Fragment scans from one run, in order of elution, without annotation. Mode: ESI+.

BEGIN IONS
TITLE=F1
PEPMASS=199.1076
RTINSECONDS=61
124.9889 442
128.9501 999
134.9598 858
137.9370 459
140.9563 407
141.9242 459
150.9482 451
158.9603 636
159.9704 663
162.9514 433
162.9768 451
168.9700 415
176.9689 716
181.9569 407
END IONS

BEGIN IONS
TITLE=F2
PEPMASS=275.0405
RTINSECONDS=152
81.0427 662
137.1082 804
159.0926 623
159.1152 584
183.0554 739
195.0938 947
196.1007 688
197.0776 662
210.9843 584
215.0682 623
215.9614 584
244.9424 714
261.9912 999
273.0951 675
END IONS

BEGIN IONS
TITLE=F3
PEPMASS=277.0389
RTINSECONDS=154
135.1203 51
168.0392 54
181.0738 86
189.0642 57
195.0880 155
195.9141 54
196.1025 82
197.0792 72
228.0835 80
236.9366 54
259.9940 120
261.9886 104
263.0048 51
275.0166 999
END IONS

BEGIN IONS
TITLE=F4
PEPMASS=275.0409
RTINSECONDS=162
168.0692 108
181.0769 109
183.0538 144
195.0908 659
196.0970 411
197.1176 218
219.0998 114
228.0885 122
237.1125 90
246.9875 89
259.9935 999
260.9921 119
261.9921 977
262.9914 224
END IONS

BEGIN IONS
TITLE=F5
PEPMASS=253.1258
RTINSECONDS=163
99.0740 274
109.1038 279
135.1160 437
140.0380 347
147.0826 478
176.0087 305
178.0798 268
183.0657 358
193.0836 999
194.0817 294
195.0309 274
197.1161 415
203.0990 284
251.1289 757
END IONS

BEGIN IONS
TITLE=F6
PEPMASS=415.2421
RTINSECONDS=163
99.0720 107
177.0688 88
185.1129 155
219.0981 999
220.1029 198
220.9043 93
221.1047 88
253.1040 240
255.1132 93
280.0821 108
290.1376 87
316.9958 88
355.0682 118
398.2003 102
END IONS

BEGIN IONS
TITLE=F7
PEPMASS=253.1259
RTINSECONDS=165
107.0827 196
128.1154 201
134.9573 205
152.9658 196
167.0783 239
185.0527 218
191.0418 235
192.1076 252
193.0834 999
197.1162 295
205.0976 201
226.0983 278
238.0495 265
251.1170 278
END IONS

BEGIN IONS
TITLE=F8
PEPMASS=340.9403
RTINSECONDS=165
145.1033 205
148.0277 201
151.8309 280
181.0744 313
222.1691 212
259.9902 388
261.9948 518
263.1232 664
281.1456 231
291.9846 265
299.0945 212
317.1520 224
330.1348 201
338.9119 999
END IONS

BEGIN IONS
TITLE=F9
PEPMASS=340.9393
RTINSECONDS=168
109.0987 209
143.0869 94
213.1187 91
237.1011 98
243.1305 108
259.9936 481
260.9948 156
261.1483 92
261.9921 293
262.9934 202
263.1240 109
275.9938 108
279.1555 177
338.9120 999
END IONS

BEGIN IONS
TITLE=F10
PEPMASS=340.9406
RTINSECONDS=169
181.0776 131
197.1116 80
259.9924 324
260.9938 114
261.9925 217
263.1254 76
300.2799 197
301.2172 85
321.1670 76
321.2354 76
338.1303 95
338.9116 999
338.9961 81
339.1926 102
END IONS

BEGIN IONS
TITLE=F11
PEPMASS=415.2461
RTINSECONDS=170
109.1022 202
161.0945 118
185.1141 333
219.0988 999
220.1013 217
253.1039 363
261.1282 123
265.1376 83
341.1685 78
343.1783 133
359.1828 102
395.2421 98
413.1875 171
413.2293 103
END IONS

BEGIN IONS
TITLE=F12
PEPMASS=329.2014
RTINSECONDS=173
109.0978 161
145.1054 158
161.1426 161
169.1010 182
185.1288 174
249.1068 221
251.1233 161
267.2058 156
269.1515 189
271.1672 999
297.1877 174
311.1673 163
313.1778 356
327.1534 258
END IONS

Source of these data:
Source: Cyanobacteria
Instrument: maXis
Preparation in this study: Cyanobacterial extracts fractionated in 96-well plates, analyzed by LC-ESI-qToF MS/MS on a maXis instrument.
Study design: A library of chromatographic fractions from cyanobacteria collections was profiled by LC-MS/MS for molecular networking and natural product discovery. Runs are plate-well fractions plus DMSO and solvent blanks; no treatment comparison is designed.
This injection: method: LC-ESI-qToF MS/MS, maXis
Data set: Cyanobacteria
MassIVE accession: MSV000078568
